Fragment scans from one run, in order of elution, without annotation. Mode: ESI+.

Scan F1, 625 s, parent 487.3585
111.1289,10; 123.0055,8; 226.9468,17; 253.1034,10; 289.1689,8; 312.2189,10; 383.1534,9; 441.3108,11; 456.9885,10; 487.3606,100

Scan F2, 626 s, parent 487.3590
141.0925,5; 157.0346,5; 162.2119,5; 179.9709,6; 207.1198,6; 364.8606,4; 369.0888,5; 401.1564,5; 485.0932,5; 487.3602,100

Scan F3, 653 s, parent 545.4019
98.8828,7; 320.8513,5; 340.1856,7; 358.0302,5; 380.1359,6; 396.9731,6; 452.7857,5; 543.2369,8; 543.3537,6; 545.4020,100

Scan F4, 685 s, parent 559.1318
94.9913,14; 119.0989,13; 147.9636,13; 158.9656,11; 219.0912,12; 299.0598,11; 301.2034,19; 398.2072,13; 494.7751,13; 559.1332,100

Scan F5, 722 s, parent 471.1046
116.0520,63; 128.1483,15; 129.9880,11; 148.8123,10; 172.1158,100; 173.1197,29; 197.9878,13; 204.0915,11; 210.0678,10; 268.0199,10

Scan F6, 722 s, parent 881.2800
116.0549,26; 172.1144,65; 173.1160,20; 265.9651,20; 286.0362,22; 288.0320,15; 471.1077,100; 472.1010,40; 473.1043,67; 475.1041,17

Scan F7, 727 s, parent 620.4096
132.9806,9; 133.0839,9; 158.9556,11; 216.9199,10; 263.1302,9; 407.3461,9; 411.9504,14; 487.3700,10; 583.3773,10; 620.4092,100

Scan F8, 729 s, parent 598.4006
158.9731,12; 182.9975,15; 226.9525,19; 239.0980,10; 265.9594,9; 362.9224,10; 412.3381,9; 496.8623,9; 595.0779,11; 598.3976,100

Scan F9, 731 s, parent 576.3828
170.1726,10; 184.8926,8; 305.9171,8; 341.2216,12; 373.2370,8; 394.2101,6; 532.3032,7; 539.2502,8; 574.4656,7; 576.3867,100

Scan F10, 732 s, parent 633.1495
149.0453,12; 158.9617,18; 226.9538,53; 226.9855,14; 229.1537,13; 279.1543,14; 559.1233,13; 562.3706,14; 598.4058,30; 633.1490,100

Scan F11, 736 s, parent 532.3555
149.1302,10; 164.9222,9; 222.8929,12; 226.9428,10; 329.1570,10; 329.2377,9; 329.3267,13; 500.8093,12; 529.4029,11; 532.3574,100

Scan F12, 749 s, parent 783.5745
174.9203,11; 226.9485,13; 301.1384,15; 378.9149,14; 393.2984,100; 394.2991,70; 395.2875,12; 413.2697,65; 414.2687,24; 427.9876,10

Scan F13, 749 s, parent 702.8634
123.0165,9; 158.9633,51; 226.9511,100; 227.9571,16; 313.1727,15; 360.2370,11; 362.9194,14; 393.2982,13; 673.9415,11; 699.9652,10

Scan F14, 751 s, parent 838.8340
149.9192,10; 158.9644,14; 226.9523,100; 227.9566,14; 228.9513,12; 294.9425,31; 295.0197,10; 362.9255,34; 430.9138,38; 513.7295,11

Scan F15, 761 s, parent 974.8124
158.9651,31; 159.9633,16; 216.9346,13; 226.9525,100; 294.9377,19; 335.2661,15; 388.8815,13; 430.9072,44; 566.9009,17; 702.8595,13

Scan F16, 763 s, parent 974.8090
158.9634,10; 174.9387,11; 226.9508,100; 252.8754,9; 295.9430,11; 362.9317,24; 430.9109,36; 498.9002,18; 547.0666,11; 566.8991,9

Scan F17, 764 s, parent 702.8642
97.9745,10; 129.9887,15; 148.9554,10; 158.9644,82; 160.9769,10; 226.9507,100; 227.9602,12; 228.9612,17; 294.9379,14; 317.0409,11

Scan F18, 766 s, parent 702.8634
103.1394,7; 123.9410,8; 138.9516,8; 148.8196,8; 158.9659,58; 226.8808,13; 226.9539,100; 227.9509,7; 294.9412,9; 430.8416,9

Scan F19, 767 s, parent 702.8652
106.9537,8; 125.0690,8; 129.9891,9; 158.9642,61; 180.9599,7; 226.9525,100; 230.9316,13; 294.9426,10; 362.9241,16; 700.0020,8

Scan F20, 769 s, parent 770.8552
131.0594,11; 144.0172,9; 158.9646,34; 226.9513,100; 228.9542,9; 294.9411,12; 295.9526,8; 302.9924,9; 362.9242,23; 430.9154,12

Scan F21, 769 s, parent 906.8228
158.8825,11; 158.9619,13; 226.9513,100; 227.9556,11; 265.9717,12; 294.9331,10; 362.9282,31; 430.9128,24; 498.8856,15; 874.5551,11

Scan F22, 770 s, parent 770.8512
117.0356,12; 133.0837,8; 158.9627,27; 216.9251,9; 226.9503,100; 226.9851,11; 244.9652,9; 274.8014,9; 362.9356,19; 648.9868,8

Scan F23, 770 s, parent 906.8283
158.9659,26; 226.9513,100; 227.9614,10; 230.9393,9; 270.9810,10; 362.9240,24; 362.9723,10; 363.9095,9; 430.9135,28; 431.9069,12

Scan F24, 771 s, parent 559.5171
129.9885,9; 198.9433,9; 226.9552,9; 237.9389,7; 304.7237,8; 348.2940,10; 390.2087,12; 555.8422,11; 556.5322,12; 559.5133,100

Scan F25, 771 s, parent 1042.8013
176.0377,14; 226.9526,100; 229.2818,11; 362.9228,11; 430.9152,32; 431.9059,11; 498.8944,11; 566.8943,10; 634.8613,13; 702.8759,9

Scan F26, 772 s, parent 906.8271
145.9370,9; 158.9673,9; 226.9511,100; 227.9551,9; 294.9413,12; 309.9894,9; 362.8365,9; 362.9286,35; 430.9138,16; 431.9181,11

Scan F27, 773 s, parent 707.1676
158.9618,8; 200.9590,7; 226.9544,13; 227.9445,6; 230.9340,6; 265.9664,5; 309.9938,6; 318.0451,6; 705.5325,7; 707.1677,100

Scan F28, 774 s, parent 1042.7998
158.9640,27; 172.0552,17; 218.9205,16; 226.9510,100; 362.9270,56; 430.9131,65; 431.9456,17; 491.5010,16; 498.8990,32; 567.9099,16

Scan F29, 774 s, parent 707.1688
137.9259,10; 158.9600,12; 226.9541,29; 265.9607,14; 308.8727,9; 314.9890,11; 326.8938,11; 346.7698,10; 641.4918,9; 707.1634,100

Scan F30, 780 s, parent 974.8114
130.1636,10; 145.1016,10; 158.9644,16; 226.9523,100; 227.9509,10; 242.9297,11; 294.9427,12; 362.9245,30; 430.9153,28; 498.9034,13

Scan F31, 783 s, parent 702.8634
118.8710,7; 158.9630,42; 158.9933,8; 226.9523,100; 260.2937,6; 295.9327,8; 362.9266,10; 431.8705,6; 633.4857,7; 634.3826,7

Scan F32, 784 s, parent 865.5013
158.9624,6; 226.9530,10; 299.0653,6; 335.2572,6; 519.2971,48; 520.2967,8; 797.5189,100; 798.5175,55; 799.5322,21; 800.5165,6

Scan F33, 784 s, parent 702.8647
104.0349,8; 158.9664,24; 178.8008,9; 226.9525,100; 294.9407,9; 362.9285,14; 420.9070,9; 475.3156,8; 500.9088,11; 699.4609,8

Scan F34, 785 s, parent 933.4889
173.1431,8; 226.9558,8; 335.2563,9; 519.2993,52; 520.2949,13; 521.3063,9; 797.5157,100; 798.5302,55; 799.5299,9; 800.5292,8

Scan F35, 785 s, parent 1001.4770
259.0771,11; 299.0688,13; 519.2939,22; 520.2958,29; 560.2810,11; 797.5207,100; 798.5217,33; 799.5302,15; 819.5096,21; 821.5062,11

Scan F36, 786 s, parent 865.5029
226.9532,8; 259.0865,6; 323.1968,5; 335.2634,7; 519.2918,37; 520.2947,16; 797.5159,100; 798.5155,61; 799.5309,11; 800.5087,12

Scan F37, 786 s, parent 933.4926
199.2305,8; 226.9504,8; 335.2668,6; 519.2914,41; 520.3004,8; 797.5189,100; 798.5270,55; 799.5134,12; 800.5005,9; 896.0662,8

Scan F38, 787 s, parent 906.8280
158.9647,14; 226.9491,100; 265.9683,11; 301.2673,12; 362.9268,26; 430.9093,30; 431.9149,15; 498.9003,17; 797.4982,14; 798.5108,14

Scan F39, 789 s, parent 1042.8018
156.9120,12; 158.9674,40; 226.9509,100; 242.9261,12; 294.9423,26; 360.9468,13; 362.9259,35; 430.9148,45; 566.8888,14; 992.5677,12

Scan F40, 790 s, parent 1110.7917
158.9646,10; 226.9509,100; 273.9248,12; 362.9288,21; 430.9107,30; 498.8933,28; 509.8560,9; 566.8868,20; 676.8732,10; 811.9065,9

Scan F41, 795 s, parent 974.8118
123.1159,15; 158.9654,36; 226.9528,100; 265.9762,15; 362.9276,82; 401.9301,15; 430.9123,43; 465.2176,12; 472.8969,14; 498.9082,18

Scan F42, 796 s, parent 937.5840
158.9640,11; 226.9538,31; 430.9178,11; 497.3020,11; 659.3516,17; 660.3552,14; 681.3467,24; 682.3444,12; 775.5132,10; 937.5832,100

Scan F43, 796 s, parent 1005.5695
129.9933,24; 158.9623,32; 226.9502,59; 301.0872,15; 362.9299,27; 430.9188,30; 659.3561,21; 937.5905,100; 938.5879,41; 940.5702,18

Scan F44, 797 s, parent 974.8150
136.9180,9; 226.9495,100; 227.9522,9; 294.9420,10; 362.9268,21; 430.9161,36; 434.8953,9; 498.8999,13; 661.9460,10; 744.8352,9

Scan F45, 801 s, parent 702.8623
115.9699,8; 158.9630,62; 160.9742,9; 226.9510,100; 227.9548,14; 362.9215,10; 401.2948,10; 430.9105,11; 613.4531,10; 669.9725,25

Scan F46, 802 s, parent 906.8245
95.0960,7; 158.9668,10; 206.2351,7; 226.9510,100; 227.9536,10; 362.9261,32; 387.1953,7; 390.6808,7; 430.9100,35; 440.3487,7

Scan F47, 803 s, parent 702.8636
139.9315,10; 153.8827,9; 158.9623,41; 158.9982,9; 226.9527,100; 227.9550,9; 294.9199,8; 380.2909,8; 430.8905,9; 700.4269,10

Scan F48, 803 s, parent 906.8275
158.9648,33; 226.9529,100; 228.9567,23; 265.9666,15; 294.9428,20; 362.9274,36; 430.9156,50; 483.9570,13; 634.8785,19; 786.5092,13

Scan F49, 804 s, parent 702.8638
152.1965,7; 158.9652,36; 226.9526,100; 362.9295,14; 430.9117,10; 431.9165,8; 669.9846,7; 670.4484,8; 699.4936,9; 699.6562,7

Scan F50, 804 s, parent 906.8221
158.9636,23; 226.9516,100; 243.9670,12; 294.9385,12; 362.9241,55; 430.9156,28; 431.9331,10; 498.8899,10; 566.8877,13; 904.5219,12

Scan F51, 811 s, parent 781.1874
115.0100,9; 158.9638,16; 215.1324,9; 226.9532,10; 362.9190,9; 502.8880,8; 725.5003,9; 736.5046,9; 746.4439,8; 781.1827,100

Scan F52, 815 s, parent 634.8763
137.1811,12; 158.9668,45; 213.9952,8; 226.9515,100; 227.9429,10; 228.9537,10; 268.1515,9; 362.9258,17; 589.4496,8; 632.3435,10

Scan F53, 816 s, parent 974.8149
158.9649,26; 226.9525,100; 227.0124,13; 229.0109,10; 266.1087,10; 294.9445,11; 362.9279,41; 364.9586,11; 430.9172,45; 498.8985,18

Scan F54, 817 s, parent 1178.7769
158.9697,26; 226.9522,100; 227.9532,17; 294.9433,19; 362.9266,20; 430.9169,21; 566.8732,11; 634.8663,13; 702.8881,16; 770.8691,19

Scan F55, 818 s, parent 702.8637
144.0604,6; 158.9645,31; 183.0460,7; 226.9510,100; 227.9591,13; 249.0035,7; 294.8720,7; 671.3956,6; 700.4487,6; 700.4855,7

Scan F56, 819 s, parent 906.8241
158.9630,24; 173.1661,12; 216.9254,8; 226.9524,100; 227.9550,15; 294.9315,13; 334.1591,10; 362.9292,51; 428.8232,8; 430.9138,49

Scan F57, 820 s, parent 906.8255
158.9662,37; 164.1032,10; 226.9525,100; 227.9519,8; 281.9315,8; 362.9243,34; 430.9068,50; 498.9013,12; 862.5570,11; 873.5518,8

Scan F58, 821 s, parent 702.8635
126.9346,10; 158.9646,82; 209.9477,9; 226.9515,100; 228.9452,9; 294.9424,10; 315.1590,11; 362.9244,10; 665.9263,9; 672.4496,8

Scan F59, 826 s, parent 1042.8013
191.8750,9; 226.9530,100; 294.9429,12; 362.9260,17; 363.9302,16; 430.9184,37; 498.9065,15; 545.2071,9; 566.8864,14; 634.8797,17

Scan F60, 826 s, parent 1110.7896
111.8478,14; 158.9635,19; 226.9533,100; 265.9581,19; 294.9444,20; 327.1142,13; 362.9237,46; 430.9118,55; 498.8884,31; 498.9221,17

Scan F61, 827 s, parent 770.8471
158.9650,32; 225.0320,7; 226.9519,100; 228.9583,6; 229.0083,7; 239.2400,7; 362.9270,21; 430.9138,16; 739.4786,6; 744.3794,7

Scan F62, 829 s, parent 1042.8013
158.9670,19; 226.9520,100; 227.9586,12; 354.1813,13; 362.9264,31; 430.9162,55; 431.4290,12; 449.2531,12; 498.8982,18; 634.8788,19

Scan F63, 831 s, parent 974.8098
158.9601,12; 159.9765,9; 226.9493,100; 227.9533,14; 265.9621,12; 294.9384,9; 362.9244,24; 430.9124,54; 498.8980,21; 702.8844,9

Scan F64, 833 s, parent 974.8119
128.9493,15; 158.9633,25; 159.9711,12; 226.9503,100; 242.9297,12; 294.9444,30; 362.9276,54; 430.9173,37; 498.8940,16; 566.8985,18

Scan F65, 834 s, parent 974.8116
158.9638,19; 160.0114,12; 226.9520,100; 294.9415,21; 299.1910,9; 362.9252,46; 430.9159,55; 459.3060,10; 498.9043,10; 660.9789,10

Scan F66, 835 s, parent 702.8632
133.9166,5; 154.8722,6; 158.9658,38; 194.9972,5; 217.0284,5; 226.9520,100; 227.9587,6; 362.9235,10; 470.2302,5; 581.9226,7

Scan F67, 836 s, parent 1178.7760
158.9706,11; 226.9530,100; 294.9421,18; 362.9300,39; 430.9130,21; 498.9107,20; 566.8954,26; 634.8641,19; 702.8740,16; 770.8664,10

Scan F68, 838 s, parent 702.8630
129.9843,5; 158.9647,71; 226.9513,100; 227.9584,15; 282.1820,6; 362.9292,15; 391.0396,6; 498.9013,7; 624.7499,6; 699.4622,6

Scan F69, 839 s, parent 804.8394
158.9651,27; 197.9700,8; 226.9530,100; 228.9554,10; 265.9627,14; 329.2512,7; 362.9276,10; 437.1707,7; 615.3887,8; 745.2814,8

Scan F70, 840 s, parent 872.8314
158.9671,17; 222.1928,14; 226.9518,100; 265.9658,25; 294.9428,15; 295.9947,13; 362.9290,31; 363.9360,18; 430.9169,17; 566.8798,15

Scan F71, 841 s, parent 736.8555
158.9643,71; 226.9519,100; 265.9597,24; 294.9326,13; 362.9247,28; 430.9130,19; 438.2681,13; 566.9349,14; 666.5886,15; 734.5499,13

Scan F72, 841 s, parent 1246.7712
158.9673,24; 198.9776,17; 226.9509,100; 265.9662,40; 362.9279,33; 430.9099,44; 566.9026,24; 634.8674,38; 770.8798,23; 913.2759,17

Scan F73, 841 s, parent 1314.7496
158.9622,13; 226.9529,100; 227.9561,11; 244.2530,14; 362.9277,52; 430.9196,21; 610.9036,14; 702.8633,18; 729.8278,12; 1128.5343,12

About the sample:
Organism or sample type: Psychotria gracilenta
MS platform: impact
Preparation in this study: Plant extracts analysed at 10x, 20x or 100x dilution by LC-MS/MS on a Bruker impact QTOF.
Study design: Leaf extracts of several Rubiaceae species (Psychotria, Palicourea, Coussarea) were profiled by LC-MS for metabolite comparison across species. Samples were run at different dilutions with several biological replicates per species.
Dose: 100x dilution
Material: plant extract
Project: Psychotria Plant Extracts
Keywords: Psychotria, Plant
